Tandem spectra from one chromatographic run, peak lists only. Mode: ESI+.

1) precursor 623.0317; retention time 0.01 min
623.0321	100%
540.0029	82%
477.9834	35%
558.0140	32%
475.9887	17%
393.9607	16%
455.9807	15%
413.9684	12%
415.9641	12%
541.0076	10%
331.9397	9%
351.9466	6%
289.9243	6%
353.9420	5%
559.0181	4%
269.9169	4%
457.9739	4%

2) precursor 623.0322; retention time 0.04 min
623.0319	100%
540.0032	78%
477.9841	35%
558.0151	29%
475.9893	16%
455.9810	15%
393.9605	15%
415.9651	13%
413.9690	11%
331.9397	9%
541.0068	9%
351.9461	7%
289.9257	4%
457.9782	4%
559.0156	4%
478.9866	4%

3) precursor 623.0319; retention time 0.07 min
623.0321	100%
540.0026	83%
477.9838	31%
558.0149	27%
475.9871	17%
393.9611	16%
455.9806	15%
415.9631	12%
413.9693	11%
541.0032	8%
331.9393	8%
351.9470	6%
289.9243	4%
457.9777	4%

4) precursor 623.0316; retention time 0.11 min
623.0327	100%
540.0028	85%
477.9832	35%
558.0136	31%
475.9878	20%
393.9608	18%
455.9805	18%
413.9681	14%
541.0065	12%
415.9637	12%
331.9379	10%
351.9461	7%
457.9770	6%
289.9239	5%
353.9413	5%
269.9161	4%
333.9356	4%

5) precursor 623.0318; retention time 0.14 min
623.0320	100%
540.0029	92%
477.9830	34%
558.0146	30%
475.9873	19%
393.9593	19%
455.9808	17%
415.9645	12%
413.9680	12%
541.0061	10%
331.9380	9%
351.9462	7%
353.9400	5%
289.9249	5%
457.9770	5%
559.0167	4%

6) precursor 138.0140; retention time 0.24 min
138.0150	100%
91.9981	42%
94.0147	37%
110.0134	21%
93.0050	15%
125.0041	7%
77.9793	7%
95.9952	5%
78.9865	4%
135.9986	4%
120.0004	3%
65.9847	3%
95.0162	2%
107.0265	2%
66.9950	2%
75.9657	2%
134.9585	2%
79.9948	2%

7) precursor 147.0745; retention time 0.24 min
84.0274	100%
83.9912	18%
85.0310	10%
130.0452	5%
66.9941	3%

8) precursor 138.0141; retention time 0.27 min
138.0151	100%
94.0142	39%
91.9984	35%
110.0143	21%
93.0045	13%
77.9781	8%
125.0040	8%
95.9935	6%
95.0163	5%
78.9872	5%
79.9939	3%
118.9921	3%
135.9966	2%

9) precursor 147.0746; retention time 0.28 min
84.0271	100%
83.9905	44%
60.9499	10%
73.9678	5%
86.9907	4%
85.0313	4%

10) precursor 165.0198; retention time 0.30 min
94.9987	100%
91.0022	47%
151.0256	41%
119.0053	25%
122.9996	24%
104.9964	21%
76.9825	13%
120.0115	9%
103.0063	8%
84.0274	7%
120.0360	6%
93.0177	5%
123.0235	5%
107.0249	4%
147.0077	4%
110.0232	4%
104.0110	4%
70.0073	3%

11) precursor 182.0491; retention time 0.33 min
91.0025	100%
136.0352	67%
119.0046	59%
94.9986	43%
123.0006	41%
107.0022	20%
92.0060	9%
118.0206	8%
147.0058	7%
120.0084	6%
137.0383	6%
124.0038	5%
103.0066	5%
104.9977	4%
109.0178	4%

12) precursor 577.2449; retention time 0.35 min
217.0555	100%
244.0691	47%
316.1340	38%
189.0557	35%
227.0407	30%
229.0941	28%
262.0842	24%
171.0424	23%
445.1870	19%
133.0192	19%
201.0952	17%
187.0768	15%
72.0232	12%
218.0586	12%
215.0747	11%
129.0602	10%
317.1352	9%
298.0850	8%

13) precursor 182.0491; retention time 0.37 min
91.0026	100%
119.0044	57%
136.0351	56%
123.0012	43%
94.9993	32%
107.0014	25%
84.0268	14%
110.0239	12%
98.9257	12%
123.0242	9%
107.0255	9%
122.0169	9%
140.9747	8%
92.0058	7%
121.0335	7%
107.9964	7%
182.0488	6%
120.0328	5%

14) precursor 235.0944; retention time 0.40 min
110.0249	100%
155.0445	55%
98.9259	42%
235.0947	42%
132.9174	26%
150.9315	26%
116.9411	22%
146.0211	21%
162.0668	13%
134.9545	10%
148.9335	10%
81.9987	9%
176.9550	8%
70.0078	8%
84.0268	8%
217.0828	8%
92.9939	7%
154.0377	6%

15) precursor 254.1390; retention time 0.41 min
195.0828	100%
167.0833	39%
125.0277	20%
98.9259	15%
194.0985	14%
254.1386	12%
196.0865	11%
116.9405	8%
132.9164	7%
150.9300	7%
98.0101	7%
176.9576	4%
70.0076	4%
110.0230	4%
166.0983	4%
134.9550	4%
168.0860	3%
194.9713	3%

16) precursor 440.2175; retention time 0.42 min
440.2181	100%
255.1238	36%
70.0067	15%
175.0855	9%
158.0563	9%
140.0425	7%
256.1259	6%
115.0422	6%
212.1114	6%
312.1509	5%
213.0959	5%
127.0448	5%
155.0437	4%
237.1105	4%
398.1945	4%
266.0924	3%
112.0412	3%
423.1895	3%

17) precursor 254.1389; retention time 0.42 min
195.0829	100%
167.0835	27%
125.0279	19%
196.0860	10%
254.1393	10%
98.0102	9%
194.0982	5%
70.0075	3%

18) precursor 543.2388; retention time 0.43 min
187.0766	100%
357.1645	92%
244.1061	36%
155.0452	27%
127.0435	23%
541.2599	18%
245.0915	17%
171.0427	17%
358.1682	15%
129.0600	10%
143.0415	10%
188.0787	9%
374.1921	9%
302.1167	9%
159.0417	8%
86.0067	7%
70.0062	5%
297.1398	4%

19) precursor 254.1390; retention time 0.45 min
195.0829	100%
167.0835	28%
125.0280	23%
196.0867	11%
98.0104	9%
254.1386	9%
194.0987	4%
122.0530	3%
98.9254	3%
70.0073	3%

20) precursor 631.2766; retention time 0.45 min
263.0846	100%
631.2767	45%
166.0185	18%
199.0781	18%
264.0886	14%
369.1643	10%
374.1258	8%
240.1102	7%
351.1543	7%
129.0605	6%
209.0629	6%
265.0840	5%
567.2798	5%
181.0651	4%
466.2205	3%
200.0815	3%

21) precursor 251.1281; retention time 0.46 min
195.0830	100%
110.0246	59%
167.0830	29%
178.1010	20%
125.0277	18%
251.1278	13%
98.0101	8%
166.0277	5%
81.9986	5%
223.1296	5%
86.0429	4%
194.0988	4%
83.0069	4%
70.0071	4%
95.0093	3%

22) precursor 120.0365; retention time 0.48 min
103.0056	100%
91.0023	69%
104.9970	33%
118.0211	23%
76.9824	22%
120.0374	15%
101.9987	14%
104.0093	11%
94.9981	6%
92.0035	6%
64.9782	5%
93.0186	5%
96.0032	3%

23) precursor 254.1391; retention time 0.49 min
195.0829	100%
167.0838	28%
125.0280	18%
197.0991	11%
98.0103	11%
169.0987	10%
196.0866	10%
98.9259	8%
254.1374	7%
194.0988	5%
150.9319	5%
132.9170	5%
110.0254	4%
70.0073	4%
152.0702	3%
84.0274	3%
154.0360	3%

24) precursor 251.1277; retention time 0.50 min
195.0833	100%
110.0246	44%
167.0835	29%
125.0286	18%
178.1022	14%
84.0274	10%
251.1263	9%
148.9345	8%
98.0103	8%
92.9948	6%
70.0060	6%
129.0604	6%
136.0328	6%
150.9311	6%
132.9172	6%
192.9304	5%
194.0975	5%
120.0368	5%

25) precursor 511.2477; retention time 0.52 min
127.0441	100%
155.0449	86%
187.0769	50%
357.1644	38%
511.2480	31%
454.2234	22%
268.1086	20%
325.1366	18%
70.0073	15%
171.0431	13%
244.1067	12%
250.0961	11%
128.0476	9%
156.0477	8%
228.0733	8%
358.1704	7%
188.0799	7%
455.2256	6%

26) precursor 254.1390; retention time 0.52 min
195.0826	100%
167.0826	28%
125.0279	20%
196.0863	10%
254.1381	10%
98.0100	10%
98.9259	9%
194.0985	6%
132.9172	6%
150.9305	5%
116.9400	5%
110.0244	5%
70.0069	4%
197.0970	4%

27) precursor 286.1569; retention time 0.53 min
116.0251	100%
70.0066	33%
181.0653	27%
229.0746	21%
72.0233	21%
129.0596	20%
187.0779	20%
110.0255	17%
143.0784	15%
86.0441	8%
153.0630	8%
125.0259	8%
163.0494	8%
132.9162	7%
183.1167	7%
211.0795	7%
115.0406	7%
83.9909	7%

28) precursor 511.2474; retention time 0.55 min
127.0441	100%
155.0449	77%
187.0764	44%
357.1657	40%
511.2496	31%
454.2220	21%
325.1369	19%
70.0070	15%
268.1099	15%
244.1048	14%
128.0476	10%
156.0467	9%
171.0443	9%
455.2268	8%
229.0934	7%
188.0823	6%
228.0736	6%
358.1644	6%

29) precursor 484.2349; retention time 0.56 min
240.1101	100%
129.0600	93%
369.1653	89%
227.0785	62%
116.0250	42%
351.1521	41%
195.0830	33%
286.1180	32%
222.0982	31%
84.0274	27%
484.2355	21%
370.1640	21%
130.0633	15%
171.0417	14%
181.0625	14%
120.0384	13%
127.0452	13%
323.1565	13%

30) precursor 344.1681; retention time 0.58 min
116.0255	100%
201.0945	44%
227.0770	38%
72.0232	29%
102.0059	23%
129.0598	19%
70.0067	18%
229.0929	12%
230.0899	12%
181.0649	11%
86.0432	10%
84.0272	10%
83.9911	8%
185.1349	6%
156.0656	6%
209.0674	6%
163.0399	5%
228.0782	5%

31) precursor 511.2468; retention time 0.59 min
127.0438	100%
155.0449	95%
187.0770	56%
511.2478	28%
357.1643	26%
454.2223	22%
244.1067	21%
268.1101	19%
70.0072	15%
171.0424	14%
128.0468	12%
156.0467	9%
129.0584	9%
143.0405	9%
325.1371	8%
250.0949	8%
188.0817	6%
167.0497	6%

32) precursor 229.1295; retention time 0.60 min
70.0071	100%
181.0656	18%
125.0282	14%
83.9912	8%
229.1295	8%
110.0236	7%
84.0273	5%
120.0344	4%
104.9871	4%
153.0625	3%
116.0243	3%

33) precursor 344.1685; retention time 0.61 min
116.0255	100%
227.0776	68%
201.0952	58%
72.0232	43%
102.0060	30%
129.0600	21%
187.0767	20%
86.0444	18%
83.9919	18%
229.0963	17%
70.0079	15%
230.0905	14%
181.0661	14%
283.0441	10%
156.0648	10%
84.0274	9%
130.0086	9%
228.0816	8%

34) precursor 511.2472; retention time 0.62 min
127.0440	100%
155.0442	98%
187.0774	61%
511.2462	38%
357.1636	37%
325.1349	19%
244.1035	18%
268.1089	15%
454.2199	15%
128.0459	15%
171.0424	13%
297.1380	12%
143.0426	10%
358.1666	10%
70.0075	9%
211.0821	8%
129.0604	7%
156.0403	7%

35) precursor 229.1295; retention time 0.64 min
70.0068	100%
84.0265	16%
181.0641	15%
71.0117	12%
83.9913	12%
125.0279	11%
150.9342	10%
98.9262	9%
129.0603	8%
110.0250	6%
104.9853	6%
86.0447	5%
102.0070	5%
152.0346	5%
136.0336	5%
168.0420	5%
153.0668	5%
182.0694	4%

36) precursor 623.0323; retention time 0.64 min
623.0320	100%
540.0028	77%
558.0138	27%
477.9835	26%
475.9881	20%
393.9601	15%
455.9814	14%
415.9627	11%
413.9677	10%
541.0071	9%
331.9391	7%
351.9466	5%
391.9677	4%
457.9758	4%

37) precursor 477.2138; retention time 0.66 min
203.0735	100%
229.0928	74%
231.0720	62%
183.0800	36%
140.0304	32%
232.0773	16%
102.0055	16%
185.0596	15%
118.0430	13%
168.0303	12%
241.0568	11%
157.0954	10%
360.1283	9%
213.0579	9%
129.0584	9%
204.0787	9%
159.0424	8%
158.0441	8%

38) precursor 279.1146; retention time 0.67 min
136.0349	100%
116.0255	24%
119.0047	22%
91.0026	20%
98.9260	8%
137.0386	7%
70.0069	6%
116.9402	4%

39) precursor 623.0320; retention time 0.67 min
623.0316	100%
540.0027	83%
477.9839	31%
558.0146	26%
475.9878	17%
393.9618	15%
455.9803	15%
415.9638	11%
541.0049	10%
413.9657	10%
331.9373	7%
259.0707	7%
289.9240	5%
351.9465	5%
197.0987	5%
478.9882	4%
291.9199	4%
326.1563	4%

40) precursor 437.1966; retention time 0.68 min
203.0735	100%
136.0347	71%
207.0849	25%
70.0063	21%
204.0783	13%
86.0437	11%
137.0399	8%
127.0456	7%
110.0275	7%
84.0281	7%
244.1065	6%
155.0441	6%
201.0921	6%
175.0848	6%
163.0032	6%
275.1270	6%
186.0908	5%
102.0057	5%

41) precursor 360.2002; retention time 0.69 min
86.0435	100%
185.1339	62%
148.0220	44%
72.0227	34%
247.1033	22%
83.9903	14%
143.0432	13%
163.0381	12%
70.0068	12%
143.0786	12%
129.0597	12%
84.0269	10%
102.0066	10%
213.1349	10%
130.0067	9%
317.0877	9%
120.0356	9%
147.0379	8%

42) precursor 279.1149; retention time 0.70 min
136.0350	100%
98.9261	34%
116.0258	29%
91.0026	21%
119.0044	20%
116.9413	19%
120.0366	12%
70.0074	11%
134.9555	10%
137.0376	7%
176.9752	5%
132.0247	4%
114.0087	3%
86.0434	3%
158.9610	3%

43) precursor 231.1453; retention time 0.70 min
86.0436	100%
70.0072	35%
132.9166	15%
150.9316	10%
148.9341	8%
87.0483	8%
69.0117	7%
84.0276	7%
98.9245	4%
129.0627	3%

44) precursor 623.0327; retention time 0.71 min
623.0321	100%
540.0037	79%
477.9833	30%
558.0147	26%
393.9597	17%
475.9880	16%
455.9811	13%
541.0090	10%
415.9636	9%
413.9677	9%
331.9395	8%
351.9472	8%
457.9777	5%
289.9238	4%
287.9276	4%

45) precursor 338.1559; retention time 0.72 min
286.1325	100%
102.0064	51%
258.1337	49%
83.9910	48%
130.0077	45%
148.0219	40%
241.1071	35%
197.9462	19%
157.0714	19%
241.0588	18%
259.1349	18%
86.0437	18%
269.1034	16%
215.9574	15%
287.1350	14%
199.0785	13%
129.0612	12%
112.0397	12%

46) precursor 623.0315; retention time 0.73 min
623.0316	100%
540.0032	78%
477.9827	30%
558.0140	27%
475.9882	17%
393.9606	16%
455.9815	14%
413.9682	11%
415.9625	10%
331.9389	10%
541.0071	9%
351.9459	5%
457.9759	5%
559.0210	4%
289.9255	4%
395.9583	4%

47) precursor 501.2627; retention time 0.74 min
203.0741	100%
157.0966	70%
185.0960	39%
241.0583	35%
283.0735	34%
86.0431	20%
129.0602	18%
299.1530	16%
300.1039	16%
317.1302	16%
127.0436	12%
204.0784	12%
299.1146	11%
70.0073	8%
228.1090	8%
212.0761	7%
284.0799	7%
300.1519	6%

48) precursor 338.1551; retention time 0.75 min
120.0371	100%
286.1321	89%
132.0238	61%
258.1334	58%
177.0691	48%
241.1055	45%
130.0081	42%
102.0063	34%
86.0442	27%
148.0224	24%
197.9460	22%
83.9912	20%
112.0407	18%
157.0718	18%
70.0063	17%
269.1046	16%
241.0589	15%
179.9300	14%

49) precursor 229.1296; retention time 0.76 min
70.0068	100%
141.0625	72%
113.0613	30%
86.0431	23%
84.9871	15%
169.0622	13%
211.0808	11%
71.0115	10%
84.0264	10%
116.0262	9%
229.1262	7%
110.0242	7%
112.9896	6%
96.0318	5%
83.9876	5%
204.9199	4%
124.0412	4%
114.0613	4%

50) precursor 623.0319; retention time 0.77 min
623.0316	100%
540.0029	80%
477.9836	32%
558.0132	26%
475.9860	17%
455.9798	15%
393.9599	15%
415.9641	11%
413.9668	10%
541.0042	10%
351.9456	8%
331.9383	7%
559.0190	4%
289.9238	4%
353.9445	4%
457.9761	4%
478.9851	4%

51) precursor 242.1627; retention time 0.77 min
141.0625	100%
225.1339	87%
113.0615	67%
98.9259	57%
152.1051	52%
84.0274	45%
197.1356	41%
116.9400	35%
112.0297	24%
86.0435	22%
112.9881	22%
185.9630	21%
200.9896	19%
84.9872	15%
134.9559	15%
170.0719	14%
156.9899	11%
169.0609	11%

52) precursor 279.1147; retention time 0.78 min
136.0348	100%
98.9263	61%
119.0038	23%
116.0253	22%
116.9411	20%
91.0039	15%
134.9559	14%
120.0369	7%
137.0374	6%
176.9752	6%
70.0064	6%
188.0395	5%
194.9779	5%
129.0589	4%
144.0431	4%
158.9601	4%

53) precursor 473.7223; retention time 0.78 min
143.0787	100%
388.6638	55%
129.0609	50%
299.1532	37%
177.0541	34%
389.1674	34%
86.0426	23%
171.0799	21%
414.1899	17%
351.1485	17%
337.1478	16%
379.6592	14%
86.0071	14%
84.0266	13%
159.0400	12%
186.0904	12%
171.0424	12%
231.0703	12%

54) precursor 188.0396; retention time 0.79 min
118.0204	100%
143.0337	82%
115.0086	36%
146.0214	31%
142.0258	29%
144.0407	25%
117.0135	21%
91.0027	19%
170.0259	12%
116.0143	8%
119.0236	7%
155.0240	4%
147.0242	4%

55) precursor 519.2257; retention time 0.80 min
215.1119	100%
259.0709	65%
188.0399	56%
197.0994	38%
241.0578	35%
243.1106	30%
102.0066	24%
86.0436	20%
148.0229	20%
277.0829	18%
130.0073	16%
205.0688	14%
83.9911	13%
216.1156	12%
189.0426	10%
260.0737	10%
225.0955	10%
146.0215	6%

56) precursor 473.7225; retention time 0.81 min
143.0786	100%
188.0399	58%
129.0598	51%
177.0539	36%
186.0920	30%
86.0431	28%
299.1541	21%
388.6628	20%
171.0466	19%
205.0697	17%
143.0419	15%
414.1901	14%
189.0441	14%
229.0941	13%
300.1531	13%
159.0417	13%
389.1650	13%
389.6650	13%

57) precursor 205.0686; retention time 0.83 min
118.0204	100%
146.0215	96%
143.0336	53%
144.0413	49%
132.0392	34%
142.0254	24%
115.0089	22%
170.0259	19%
130.0231	18%
117.0136	16%
159.0556	16%
188.0396	14%
91.0027	10%
119.0241	8%
147.0247	7%
145.0449	4%
155.0241	3%
131.0278	3%

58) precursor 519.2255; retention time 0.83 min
188.0394	100%
215.1120	99%
259.0706	91%
241.0583	40%
197.0989	39%
102.0056	30%
243.1107	26%
86.0431	25%
130.0087	24%
205.0666	23%
148.0222	21%
277.0846	15%
225.0991	14%
216.1148	14%
146.0199	12%
189.0411	12%
163.0029	11%
83.9911	10%

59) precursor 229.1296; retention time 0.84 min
215.0662	100%
70.0076	42%
86.0440	39%
83.9901	38%
116.0266	24%
200.0426	22%
216.0710	21%
72.0245	15%
138.0527	10%
172.0421	9%
214.0593	9%
183.0839	8%
84.0258	8%
118.0417	7%
132.9178	7%
110.0263	6%
113.0628	6%
141.0597	6%

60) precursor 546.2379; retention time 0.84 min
203.0733	100%
245.0541	60%
332.1313	48%
163.0031	37%
188.0387	27%
70.0066	23%
185.0607	23%
235.0670	23%
187.0753	20%
217.0549	19%
155.0444	14%
171.0430	13%
157.0630	12%
127.0433	11%
204.0778	10%
143.0418	9%
226.0901	9%
229.1025	9%

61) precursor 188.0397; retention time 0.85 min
118.0203	100%
143.0338	81%
115.0088	42%
146.0217	30%
91.0025	28%
142.0250	25%
144.0408	22%
117.0128	22%
116.0135	8%
170.0244	8%
119.0254	8%
120.9632	5%
155.0252	4%
92.0069	3%
138.9797	3%

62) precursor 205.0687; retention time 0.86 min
118.0204	100%
146.0215	86%
143.0333	56%
144.0412	40%
132.0394	30%
142.0260	23%
130.0229	18%
170.0263	18%
115.0093	16%
159.0563	14%
117.0138	14%
188.0402	13%
119.0234	7%
91.0016	7%
147.0256	6%
160.0388	4%
162.9839	3%

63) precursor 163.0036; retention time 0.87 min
88.9862	100%
135.0038	43%
116.9894	40%
120.0368	9%
62.9608	9%
163.0013	8%
106.0170	7%
138.9775	7%
117.9911	6%
102.9199	6%
120.9625	6%
140.9740	6%
107.0026	6%
80.9793	6%
120.0114	6%
89.9897	5%
118.9752	5%

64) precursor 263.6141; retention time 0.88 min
110.0247	100%
227.0891	32%
83.9906	29%
143.0787	12%
86.0432	12%
209.0760	9%
166.0265	6%
156.0409	6%
102.0064	5%
141.0263	5%
163.0035	4%
234.0976	4%
111.0268	3%
181.0751	3%

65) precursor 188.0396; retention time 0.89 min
118.0209	100%
143.0332	59%
115.0086	37%
144.0413	27%
146.0221	23%
91.0019	21%
142.0256	14%
117.0114	13%
117.0250	12%
188.0417	12%
138.9773	10%
170.0282	8%
120.9645	5%
180.9964	5%
144.0094	5%
84.0268	5%
116.0179	4%
142.0001	4%

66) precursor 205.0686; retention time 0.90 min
118.0203	100%
146.0213	89%
144.0414	50%
143.0334	50%
132.0389	31%
130.0229	24%
142.0259	24%
115.0095	21%
159.0553	21%
188.0388	16%
170.0254	15%
117.0148	13%
91.0028	12%
147.0249	8%
119.0238	6%
145.0451	5%
160.0384	5%
116.0133	5%

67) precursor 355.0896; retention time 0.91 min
163.0039	100%
135.0027	17%
144.9892	15%
164.0072	10%
86.0426	6%
116.9887	4%
116.0258	4%
227.0779	4%
226.0933	4%

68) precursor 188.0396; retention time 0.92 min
118.0198	100%
143.0335	88%
115.0087	37%
146.0217	31%
144.0396	28%
117.0131	25%
91.0022	23%
142.0266	20%
170.0248	11%
116.0142	8%
180.9972	7%
144.9671	5%
119.0241	5%
120.9629	5%
147.0261	5%
138.9774	4%
155.0220	4%
88.9859	3%

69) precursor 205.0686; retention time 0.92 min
118.0204	100%
146.0214	96%
143.0337	53%
144.0417	50%
132.0393	32%
142.0253	27%
115.0095	23%
130.0230	21%
170.0258	19%
188.0395	19%
159.0556	17%
117.0136	13%
147.0247	9%
119.0241	7%
91.0023	6%
116.0134	4%
155.0232	3%
162.9827	3%

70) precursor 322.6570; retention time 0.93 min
143.0788	100%
175.0858	68%
86.0436	56%
86.0071	47%
143.0423	34%
171.0422	32%
158.0559	25%
116.0261	20%
159.0406	19%
187.0403	14%
115.0411	13%
304.1452	13%
141.0259	13%
70.0069	11%
144.0814	10%
269.1032	10%
110.0242	8%
300.1039	8%

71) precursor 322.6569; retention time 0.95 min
143.0789	100%
86.0067	74%
175.0853	73%
86.0431	68%
143.0422	50%
158.0556	40%
171.0426	39%
159.0407	37%
116.0250	37%
304.1452	21%
187.0394	19%
110.0239	14%
269.1017	13%
102.0064	12%
112.0412	12%
300.0996	10%
172.0419	10%
287.1149	10%

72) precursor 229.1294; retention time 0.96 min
116.0254	100%
86.0432	74%
83.9903	34%
70.0076	25%
215.0680	23%
72.0235	17%
200.0393	14%
150.9297	11%
84.0265	9%
148.9346	9%
71.0100	7%
110.0280	7%
98.9257	6%
117.0235	6%
140.9818	6%
168.9832	6%
151.0025	6%
186.9738	5%

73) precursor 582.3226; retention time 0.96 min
129.0602	100%
582.3241	56%
215.1121	46%
240.1099	20%
351.1539	9%
343.2214	8%
465.2429	8%
84.0271	8%
368.1814	7%
216.1143	6%
130.0645	6%
240.0749	6%
241.1136	5%
212.0752	4%

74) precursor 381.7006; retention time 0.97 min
136.0356	100%
129.0596	33%
215.1112	26%
240.1104	16%
239.1264	10%
137.0386	9%
147.0056	8%
239.0919	7%
181.0649	6%
119.0035	6%
84.0277	5%
146.0539	5%
101.0224	4%
343.2211	4%
187.0755	3%
216.1167	3%
211.0891	3%

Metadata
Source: Bacteroides vulgatus
Mass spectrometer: impact HD
Strain: ATCC 8482
Medium: diluted BHI
Setting: anaerobic
Time: 48 h
Extract: 50% methanol-water
Treatment: coffee extract
Dataset: Human Gut Bacteria Pilot Biotransformation
Accession: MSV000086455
